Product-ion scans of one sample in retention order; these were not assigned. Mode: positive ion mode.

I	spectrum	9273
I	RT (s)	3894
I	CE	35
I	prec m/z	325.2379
268.125 (1000)
233.152 (547)
307.180 (389)
269.148 (268)
215.239 (234)
251.250 (40)
205.171 (36)
212.163 (30)
135.067 (30)
149.125 (29)
235.247 (27)
289.233 (21)

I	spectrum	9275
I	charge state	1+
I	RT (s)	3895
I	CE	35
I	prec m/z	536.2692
372.308 (1000)
354.287 (80)
390.316 (34)
518.380 (29)
267.242 (20)
326.371 (20)

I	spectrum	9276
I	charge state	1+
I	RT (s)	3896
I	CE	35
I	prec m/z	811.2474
519.172 (1000)
271.125 (699)
433.179 (79)
563.309 (54)
725.182 (40)
475.189 (23)
501.079 (21)

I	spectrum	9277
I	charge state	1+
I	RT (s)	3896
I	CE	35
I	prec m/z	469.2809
307.329 (1000)
451.391 (531)
215.173 (451)
433.430 (376)
415.354 (340)
233.156 (246)
323.224 (167)
317.297 (122)
341.375 (119)
231.249 (86)
361.196 (78)
281.158 (69)
197.242 (63)
145.132 (62)

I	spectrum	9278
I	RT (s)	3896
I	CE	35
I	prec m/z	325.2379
268.184 (1000)
233.143 (534)
307.278 (400)
269.284 (278)
215.250 (259)
212.046 (46)
205.229 (41)
251.282 (36)
149.089 (32)
135.057 (29)
289.305 (26)
121.022 (23)
235.128 (20)

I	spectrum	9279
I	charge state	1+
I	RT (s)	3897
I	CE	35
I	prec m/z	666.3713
469.705 (1000)
650.020 (737)
287.218 (455)
535.204 (425)
621.655 (303)
632.513 (282)
636.934 (265)
623.281 (192)
325.060 (153)
308.363 (151)
610.671 (146)
486.556 (141)
648.662 (132)
631.165 (131)

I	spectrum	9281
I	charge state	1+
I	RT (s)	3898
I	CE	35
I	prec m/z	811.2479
519.214 (1000)
271.160 (696)
433.227 (62)
563.295 (57)
725.239 (38)
475.223 (31)
313.186 (21)

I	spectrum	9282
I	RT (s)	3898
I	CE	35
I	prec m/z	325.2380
268.132 (1000)
233.231 (417)
307.280 (314)
269.198 (294)
215.237 (171)
212.128 (43)
135.092 (35)
251.259 (24)
289.234 (23)
121.021 (20)

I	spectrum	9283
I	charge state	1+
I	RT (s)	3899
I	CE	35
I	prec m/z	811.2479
519.179 (1000)
271.072 (696)
520.212 (232)
272.113 (106)
563.367 (67)
433.131 (61)
725.201 (39)
475.158 (31)
313.173 (21)
501.255 (21)

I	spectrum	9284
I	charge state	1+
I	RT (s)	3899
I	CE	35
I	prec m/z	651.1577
271.085 (1000)
519.186 (547)
272.052 (337)
520.178 (323)
565.182 (55)
433.208 (49)
403.210 (32)
566.149 (31)
475.133 (25)
434.256 (21)

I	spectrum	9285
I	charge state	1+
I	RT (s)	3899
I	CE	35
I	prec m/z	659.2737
627.233 (1000)
583.431 (95)
641.483 (43)
303.135 (32)
494.238 (21)

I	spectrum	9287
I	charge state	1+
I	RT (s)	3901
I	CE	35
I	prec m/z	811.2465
519.238 (1000)
271.180 (727)
563.301 (89)
433.165 (85)
725.200 (43)
475.259 (37)
501.223 (23)

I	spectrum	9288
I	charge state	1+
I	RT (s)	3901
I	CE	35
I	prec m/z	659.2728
627.341 (1000)
583.341 (100)
626.722 (67)
641.327 (45)
303.241 (32)
599.455 (26)

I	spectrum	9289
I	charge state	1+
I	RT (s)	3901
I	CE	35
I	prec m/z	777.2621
271.044 (1000)
519.100 (707)
691.315 (73)
433.093 (50)
475.162 (43)
529.449 (36)
758.629 (25)
501.134 (24)

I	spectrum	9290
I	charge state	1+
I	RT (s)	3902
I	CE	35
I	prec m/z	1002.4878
840.416 (1000)
693.516 (441)
822.421 (146)
855.464 (83)
984.396 (70)
675.507 (28)

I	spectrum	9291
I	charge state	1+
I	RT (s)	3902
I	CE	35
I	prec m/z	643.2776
611.294 (1000)
490.319 (35)

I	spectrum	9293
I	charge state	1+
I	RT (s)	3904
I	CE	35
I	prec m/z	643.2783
611.301 (1000)
490.305 (38)

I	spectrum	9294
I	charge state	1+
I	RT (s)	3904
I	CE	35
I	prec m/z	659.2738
627.220 (1000)
583.372 (109)
641.373 (38)
303.230 (32)
599.333 (30)
494.298 (29)

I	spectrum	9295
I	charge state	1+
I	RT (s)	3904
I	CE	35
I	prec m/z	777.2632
271.077 (1000)
519.161 (769)
433.120 (99)
691.261 (97)
475.209 (61)
529.216 (55)
313.145 (38)
759.298 (22)
733.065 (22)

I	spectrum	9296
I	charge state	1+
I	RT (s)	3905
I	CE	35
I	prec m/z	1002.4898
840.509 (1000)
693.421 (409)
822.392 (170)
855.370 (86)
984.452 (55)
675.450 (42)
711.410 (37)
765.487 (23)

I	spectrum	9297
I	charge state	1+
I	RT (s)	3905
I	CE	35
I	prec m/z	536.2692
372.282 (1000)
373.297 (559)
354.279 (64)
355.334 (48)
390.374 (37)
519.497 (30)

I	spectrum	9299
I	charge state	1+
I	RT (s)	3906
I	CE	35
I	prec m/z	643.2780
611.260 (1000)
490.313 (35)

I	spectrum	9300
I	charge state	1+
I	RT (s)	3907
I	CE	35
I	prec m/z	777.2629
271.069 (1000)
519.154 (806)
691.193 (89)
433.224 (73)
529.262 (66)
475.211 (32)
313.128 (26)
759.395 (24)

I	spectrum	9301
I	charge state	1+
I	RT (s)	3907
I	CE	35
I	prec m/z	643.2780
611.289 (1000)
612.380 (860)
490.285 (40)
325.233 (25)
491.308 (23)

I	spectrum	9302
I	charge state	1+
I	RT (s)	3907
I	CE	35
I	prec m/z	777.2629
271.081 (1000)
519.149 (777)
520.218 (144)
272.066 (128)
691.118 (83)
433.053 (75)
529.208 (61)
475.217 (40)
759.300 (34)
313.212 (28)

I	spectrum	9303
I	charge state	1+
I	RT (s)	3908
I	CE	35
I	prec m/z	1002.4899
840.385 (1000)
693.473 (380)
822.530 (164)
855.438 (71)
984.511 (46)
711.551 (41)
675.575 (39)
765.526 (24)
804.450 (23)
590.383 (21)

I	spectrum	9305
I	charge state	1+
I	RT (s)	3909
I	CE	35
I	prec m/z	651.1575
271.059 (1000)
519.256 (631)
565.204 (50)
433.195 (42)
475.178 (31)

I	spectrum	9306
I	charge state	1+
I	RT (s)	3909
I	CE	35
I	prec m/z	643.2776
611.315 (1000)
612.402 (984)
490.254 (42)
478.205 (33)
325.282 (30)
491.272 (24)

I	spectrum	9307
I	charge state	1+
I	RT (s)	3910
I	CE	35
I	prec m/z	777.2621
271.062 (1000)
519.150 (785)
520.203 (154)
272.149 (120)
691.151 (77)
433.129 (71)
529.259 (62)
475.198 (41)
759.227 (25)

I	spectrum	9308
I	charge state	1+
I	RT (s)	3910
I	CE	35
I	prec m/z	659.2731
628.251 (1000)
627.306 (603)
584.327 (72)
642.310 (52)
583.443 (44)
641.324 (32)
303.238 (30)
494.276 (28)
600.466 (27)

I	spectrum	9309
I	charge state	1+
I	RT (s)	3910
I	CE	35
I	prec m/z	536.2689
372.292 (1000)
373.283 (695)
354.289 (87)
355.346 (44)
390.327 (37)
519.329 (28)
518.386 (25)
391.428 (21)

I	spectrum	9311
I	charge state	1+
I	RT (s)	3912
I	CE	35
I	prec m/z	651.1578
271.070 (1000)
519.141 (677)
565.160 (60)
433.199 (57)
475.235 (43)
633.393 (24)

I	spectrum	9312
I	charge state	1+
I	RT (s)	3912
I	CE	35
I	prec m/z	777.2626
271.049 (1000)
519.170 (795)
520.206 (163)
272.092 (129)
433.099 (68)
691.175 (67)
529.257 (49)
475.211 (45)
692.274 (29)
313.150 (25)
759.200 (21)

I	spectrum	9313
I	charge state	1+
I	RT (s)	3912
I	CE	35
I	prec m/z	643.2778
611.336 (1000)
612.292 (872)
490.316 (51)
478.174 (42)
491.363 (21)

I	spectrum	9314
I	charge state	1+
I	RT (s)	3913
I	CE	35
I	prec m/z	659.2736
628.254 (1000)
627.272 (748)
584.457 (91)
583.439 (63)
642.274 (45)
641.346 (41)
600.439 (29)
303.121 (25)
495.277 (20)

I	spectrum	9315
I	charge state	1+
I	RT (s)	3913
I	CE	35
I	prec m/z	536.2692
372.258 (1000)
373.261 (641)
354.239 (70)
355.267 (50)
390.315 (35)
391.397 (30)
518.528 (28)
519.339 (24)
267.208 (23)

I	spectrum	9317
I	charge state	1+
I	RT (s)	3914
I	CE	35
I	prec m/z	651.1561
271.080 (1000)
519.165 (600)
565.064 (57)
433.041 (55)
475.223 (34)
403.235 (20)

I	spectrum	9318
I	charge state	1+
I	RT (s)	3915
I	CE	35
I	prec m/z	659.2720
628.281 (1000)
627.185 (543)
584.375 (114)
583.492 (60)
642.415 (57)
302.990 (36)
599.328 (28)
600.339 (26)

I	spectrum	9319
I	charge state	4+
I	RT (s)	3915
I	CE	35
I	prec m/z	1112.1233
1518.523 (1000)
704.783 (260)
1519.165 (198)
1012.801 (178)
648.456 (166)
1363.993 (142)
1575.015 (69)
1050.631 (56)
1409.099 (54)
673.030 (47)
592.074 (33)
1469.834 (33)
1295.835 (28)
627.479 (27)

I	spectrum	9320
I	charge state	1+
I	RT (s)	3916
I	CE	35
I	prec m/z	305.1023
202.965 (1000)

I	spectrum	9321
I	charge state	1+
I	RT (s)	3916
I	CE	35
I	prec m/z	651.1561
271.063 (1000)
519.210 (619)
272.091 (392)
520.278 (374)
566.237 (54)
634.359 (52)
633.367 (44)
565.196 (28)
433.186 (28)
475.153 (27)

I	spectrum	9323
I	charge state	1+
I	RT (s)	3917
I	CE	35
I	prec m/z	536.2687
372.341 (1000)
354.362 (75)
390.385 (42)
518.419 (27)
326.220 (22)

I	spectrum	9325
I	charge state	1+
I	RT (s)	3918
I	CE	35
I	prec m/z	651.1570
271.071 (1000)
519.177 (620)
520.239 (362)
272.078 (347)
633.398 (52)
565.065 (48)
634.426 (37)
476.217 (31)
434.196 (29)
433.112 (27)
566.290 (26)
403.239 (26)

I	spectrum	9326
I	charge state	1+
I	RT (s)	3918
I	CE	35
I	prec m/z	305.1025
202.984 (1000)

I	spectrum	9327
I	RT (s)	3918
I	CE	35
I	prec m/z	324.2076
268.209 (1000)
212.089 (38)

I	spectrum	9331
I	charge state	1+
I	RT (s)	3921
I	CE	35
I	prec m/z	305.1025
203.022 (1000)

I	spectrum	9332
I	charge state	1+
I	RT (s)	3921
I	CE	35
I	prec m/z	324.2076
268.150 (1000)
212.129 (34)

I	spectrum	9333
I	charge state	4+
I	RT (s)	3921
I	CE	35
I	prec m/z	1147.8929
1334.565 (1000)
1419.741 (464)
961.514 (319)
926.150 (282)
1369.926 (266)
1469.180 (221)
876.669 (218)
1370.694 (166)
1335.459 (150)
962.239 (138)
1525.673 (99)
827.077 (96)
770.287 (75)
912.052 (69)

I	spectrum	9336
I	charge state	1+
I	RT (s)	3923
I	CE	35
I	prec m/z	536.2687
372.274 (1000)
354.333 (97)
518.287 (37)
390.281 (32)

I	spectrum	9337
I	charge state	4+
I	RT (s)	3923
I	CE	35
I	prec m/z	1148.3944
1419.560 (1000)
1334.274 (706)
1334.900 (685)
961.536 (522)
1369.852 (326)
926.048 (305)
770.462 (303)
1525.577 (265)
876.669 (234)
1469.198 (170)
1673.732 (155)
869.569 (151)
867.838 (137)
713.840 (128)

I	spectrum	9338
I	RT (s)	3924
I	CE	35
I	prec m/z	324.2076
268.130 (1000)
212.092 (30)

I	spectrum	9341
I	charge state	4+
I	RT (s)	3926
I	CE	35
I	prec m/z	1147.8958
1334.347 (1000)
1419.505 (843)
961.498 (594)
925.989 (524)
876.645 (516)
1369.750 (480)
1334.959 (386)
1370.422 (246)
1468.848 (227)
771.133 (180)
962.127 (179)
770.375 (143)
713.823 (127)
1469.755 (104)

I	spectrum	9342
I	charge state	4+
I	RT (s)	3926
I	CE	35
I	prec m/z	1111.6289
1518.410 (1000)
1519.126 (597)
1012.671 (409)
704.844 (409)
648.463 (236)
705.474 (176)
1364.085 (139)
737.331 (119)
859.552 (86)
1575.260 (80)
1408.639 (69)
1410.035 (68)
591.991 (59)
1409.329 (45)

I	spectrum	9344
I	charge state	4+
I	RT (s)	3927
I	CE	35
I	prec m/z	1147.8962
1334.667 (1000)
961.642 (546)
1369.957 (454)
1420.053 (364)
926.172 (330)
1469.148 (273)
827.029 (207)
1419.308 (194)
877.132 (181)
876.381 (179)
1525.623 (153)
1334.064 (141)
770.267 (108)
905.008 (101)

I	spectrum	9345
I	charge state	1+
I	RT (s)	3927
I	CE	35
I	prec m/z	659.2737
627.235 (1000)
641.361 (115)
583.388 (68)
303.270 (34)
505.262 (21)

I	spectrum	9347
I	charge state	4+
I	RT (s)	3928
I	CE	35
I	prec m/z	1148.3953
1334.318 (1000)
961.505 (753)
1419.551 (692)
1370.078 (561)
876.797 (486)
826.950 (370)
1334.992 (312)
926.004 (265)
1468.994 (265)
962.164 (200)
770.416 (141)
1137.436 (132)
1526.237 (131)
827.699 (127)

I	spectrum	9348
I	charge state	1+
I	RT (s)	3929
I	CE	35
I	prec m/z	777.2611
271.122 (1000)
519.206 (686)
691.294 (53)
749.653 (44)
433.159 (43)
759.306 (36)
615.352 (35)
501.119 (34)
313.174 (33)
529.190 (25)
560.938 (23)

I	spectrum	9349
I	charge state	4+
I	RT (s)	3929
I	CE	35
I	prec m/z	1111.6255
1518.388 (1000)
1519.085 (802)
704.921 (341)
648.646 (216)
1364.015 (212)
859.540 (160)
1012.639 (123)
705.541 (105)
591.937 (79)
737.316 (74)
809.985 (73)
1486.544 (67)
1470.078 (63)
1414.039 (63)

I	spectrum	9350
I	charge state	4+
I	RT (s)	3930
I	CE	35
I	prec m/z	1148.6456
1334.306 (1000)
1334.999 (905)
961.572 (759)
1369.921 (709)
1419.638 (671)
926.010 (574)
876.383 (405)
877.056 (286)
1469.052 (258)
826.851 (237)
1525.818 (229)
962.271 (178)
926.662 (157)
770.599 (151)

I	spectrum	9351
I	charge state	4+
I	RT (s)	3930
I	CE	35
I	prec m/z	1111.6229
1518.723 (1000)
704.965 (339)
1012.728 (226)
1519.670 (112)
648.330 (104)
1408.944 (78)
591.906 (62)
639.488 (52)
1364.462 (51)
705.885 (48)
1363.751 (43)
1486.834 (40)
1575.191 (40)
1051.003 (32)

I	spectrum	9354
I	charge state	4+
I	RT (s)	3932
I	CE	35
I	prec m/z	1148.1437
1334.355 (1000)
961.523 (674)
1525.392 (415)
876.616 (356)
1370.127 (263)
926.403 (212)
1419.195 (182)
1539.722 (119)
1497.865 (109)
771.381 (100)
770.633 (92)
862.614 (82)
1420.727 (82)
827.055 (82)

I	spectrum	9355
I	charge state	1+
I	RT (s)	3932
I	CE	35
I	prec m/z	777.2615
271.160 (1000)
519.257 (796)
691.331 (146)
529.319 (88)
759.016 (81)
475.230 (57)
615.672 (45)
643.865 (25)
612.372 (22)
690.700 (22)
718.634 (20)

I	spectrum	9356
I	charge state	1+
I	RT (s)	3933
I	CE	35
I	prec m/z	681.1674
301.200 (1000)
549.207 (485)
286.149 (126)
595.110 (87)
662.026 (35)
505.118 (34)
463.272 (33)
663.490 (26)
662.741 (25)
665.070 (22)
637.361 (20)

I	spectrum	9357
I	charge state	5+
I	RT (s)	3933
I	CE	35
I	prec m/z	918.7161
979.919 (1000)
938.472 (660)
743.404 (648)
876.781 (643)
961.826 (563)
686.799 (550)
946.948 (539)
925.971 (511)
890.181 (474)
952.874 (450)
770.624 (428)
1017.575 (395)
818.111 (389)
900.306 (341)

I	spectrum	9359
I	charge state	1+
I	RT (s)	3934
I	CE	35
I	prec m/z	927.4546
765.476 (1000)
676.403 (175)
747.430 (78)
644.579 (61)
891.573 (55)
873.364 (36)
789.562 (36)
909.426 (26)

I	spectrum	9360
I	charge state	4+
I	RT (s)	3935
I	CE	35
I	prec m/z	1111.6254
1518.726 (1000)
705.015 (304)
1519.500 (188)
648.326 (113)
1012.514 (99)
1408.711 (81)
1013.156 (78)
1575.197 (67)
1364.219 (49)
639.407 (40)
583.118 (32)
859.527 (31)
1050.399 (31)
1295.783 (30)

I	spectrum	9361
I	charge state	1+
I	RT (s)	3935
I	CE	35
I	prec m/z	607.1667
271.097 (1000)
475.251 (719)
589.268 (79)
571.312 (43)
597.658 (23)
588.587 (21)
302.248 (20)

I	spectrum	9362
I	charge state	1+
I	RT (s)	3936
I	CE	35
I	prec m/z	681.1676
301.153 (1000)
549.144 (612)
286.071 (106)
595.194 (91)
463.013 (51)
663.495 (42)
505.153 (20)

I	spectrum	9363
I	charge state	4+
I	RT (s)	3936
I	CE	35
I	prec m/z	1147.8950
1334.363 (1000)
1419.316 (665)
876.544 (497)
1369.932 (490)
961.525 (442)
827.076 (183)
881.768 (175)
1357.763 (172)
1101.116 (167)
1666.345 (167)
1469.027 (136)
925.846 (135)
1557.991 (120)
869.729 (115)

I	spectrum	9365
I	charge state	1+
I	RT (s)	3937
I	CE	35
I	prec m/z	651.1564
271.078 (1000)
519.171 (680)
433.149 (72)
565.142 (63)
475.050 (42)
403.202 (23)

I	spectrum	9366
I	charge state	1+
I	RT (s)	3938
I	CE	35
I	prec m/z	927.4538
765.405 (1000)
676.551 (121)
747.431 (87)
644.334 (62)
891.556 (58)
873.451 (34)
909.445 (30)
789.379 (21)

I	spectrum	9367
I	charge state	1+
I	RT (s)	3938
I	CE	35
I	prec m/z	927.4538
765.422 (1000)
766.502 (383)
676.461 (144)
747.323 (87)
644.390 (61)
677.480 (42)
873.557 (41)
891.464 (39)
748.441 (38)
645.465 (22)

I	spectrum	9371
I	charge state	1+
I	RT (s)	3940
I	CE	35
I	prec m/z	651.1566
271.072 (1000)
519.183 (640)
565.086 (67)
433.266 (59)
475.295 (34)
633.210 (30)
403.233 (25)

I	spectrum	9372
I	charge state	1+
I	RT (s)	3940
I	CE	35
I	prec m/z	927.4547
765.478 (1000)
676.512 (130)
747.406 (69)
644.273 (41)
873.487 (32)
909.597 (31)
891.529 (25)
789.486 (25)

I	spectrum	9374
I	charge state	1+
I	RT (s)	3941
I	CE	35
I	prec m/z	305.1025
203.014 (1000)
287.270 (24)

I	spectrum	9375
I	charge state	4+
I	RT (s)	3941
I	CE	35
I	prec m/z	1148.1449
1334.388 (1000)
876.569 (582)
1369.912 (370)
961.468 (312)
1525.527 (265)
1419.297 (260)
827.101 (240)
979.595 (204)
904.730 (172)
713.967 (152)
752.961 (151)
735.003 (143)
648.456 (140)
1468.821 (125)

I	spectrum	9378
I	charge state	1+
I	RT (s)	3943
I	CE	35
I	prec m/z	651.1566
271.084 (1000)
519.203 (511)
520.219 (346)
272.176 (317)
566.185 (42)
565.287 (40)
433.172 (34)
403.160 (30)
475.080 (23)

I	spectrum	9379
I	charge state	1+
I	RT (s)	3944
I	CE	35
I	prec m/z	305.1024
202.976 (1000)
287.209 (34)

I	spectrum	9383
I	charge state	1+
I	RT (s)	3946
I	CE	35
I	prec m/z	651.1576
271.065 (1000)
519.150 (499)
520.221 (374)
272.053 (308)
565.150 (54)
434.140 (34)
566.176 (32)
475.197 (31)
633.323 (25)

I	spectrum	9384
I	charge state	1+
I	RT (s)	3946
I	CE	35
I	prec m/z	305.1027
202.969 (1000)
287.187 (25)

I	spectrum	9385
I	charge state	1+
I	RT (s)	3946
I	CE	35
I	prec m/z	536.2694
372.268 (1000)
354.346 (83)
390.310 (55)
518.181 (30)

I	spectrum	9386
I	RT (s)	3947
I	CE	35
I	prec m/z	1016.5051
854.364 (1000)
998.344 (604)
836.454 (462)
308.097 (461)
725.310 (261)
529.529 (234)
887.425 (191)
461.319 (138)
818.664 (130)
707.521 (128)
689.681 (110)
869.632 (90)
825.432 (80)
980.753 (71)

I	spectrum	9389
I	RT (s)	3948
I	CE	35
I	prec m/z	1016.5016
854.501 (1000)
998.458 (369)
308.119 (273)
836.483 (232)
725.367 (230)
887.530 (185)
980.729 (105)
851.218 (99)
529.476 (67)
941.182 (65)
689.528 (48)
882.591 (44)
869.688 (41)
461.667 (41)

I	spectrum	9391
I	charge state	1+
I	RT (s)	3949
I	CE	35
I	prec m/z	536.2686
372.294 (1000)
354.273 (73)
518.446 (57)
390.260 (27)

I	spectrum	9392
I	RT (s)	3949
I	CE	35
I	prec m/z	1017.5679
855.426 (1000)
308.173 (803)
854.352 (787)
999.495 (550)
837.649 (342)
887.331 (331)
725.300 (300)
981.610 (208)
998.404 (203)
819.454 (193)
836.850 (177)
870.207 (167)
689.734 (165)
888.431 (157)

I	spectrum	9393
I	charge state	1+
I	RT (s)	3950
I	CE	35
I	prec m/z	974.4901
812.520 (1000)
665.558 (386)
683.426 (303)
794.479 (114)
845.521 (107)
827.385 (84)
956.473 (35)
647.500 (34)
737.503 (29)
731.430 (23)
487.531 (20)

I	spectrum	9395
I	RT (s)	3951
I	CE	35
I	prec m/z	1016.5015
854.342 (1000)
998.421 (426)
836.385 (379)
887.417 (361)
725.403 (327)
308.212 (325)
707.399 (133)
818.464 (130)
980.733 (118)
529.433 (101)
825.121 (69)
470.181 (64)
851.588 (46)
940.941 (46)

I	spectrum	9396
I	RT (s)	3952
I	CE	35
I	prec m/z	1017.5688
999.427 (1000)
854.479 (666)
308.059 (402)
855.391 (397)
725.469 (298)
837.458 (267)
888.344 (247)
726.355 (209)
998.374 (153)
512.457 (120)
981.470 (99)
707.340 (93)
836.483 (93)
957.735 (87)

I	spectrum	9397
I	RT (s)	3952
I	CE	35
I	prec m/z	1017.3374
854.331 (1000)
998.459 (478)
836.422 (308)
308.167 (269)
887.338 (168)
855.460 (116)
707.618 (105)
980.486 (99)
725.381 (78)
461.470 (62)
689.437 (61)
779.477 (58)
999.504 (57)
869.480 (56)

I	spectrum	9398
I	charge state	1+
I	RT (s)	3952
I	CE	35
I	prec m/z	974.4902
812.476 (1000)
665.497 (343)
683.431 (265)
845.423 (161)
794.373 (109)
827.328 (69)
899.451 (28)
956.336 (28)

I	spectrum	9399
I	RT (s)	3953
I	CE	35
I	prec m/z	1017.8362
855.484 (1000)
999.436 (632)
837.466 (559)
308.232 (442)
888.497 (304)
309.181 (210)
690.570 (137)
726.479 (126)
998.034 (120)
708.674 (120)
725.461 (108)
931.303 (106)
854.480 (71)
822.300 (68)

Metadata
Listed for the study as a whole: Petroselinum crispum, blank sample
Instrument: LTQ-FT (Thermo Fisher Scientific)
This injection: treatment: cultivation shelf grown; organism: Petroselinum crispum; tissue: shoot; cultivar: Paramount
Title: LC-MS analysis of parsley
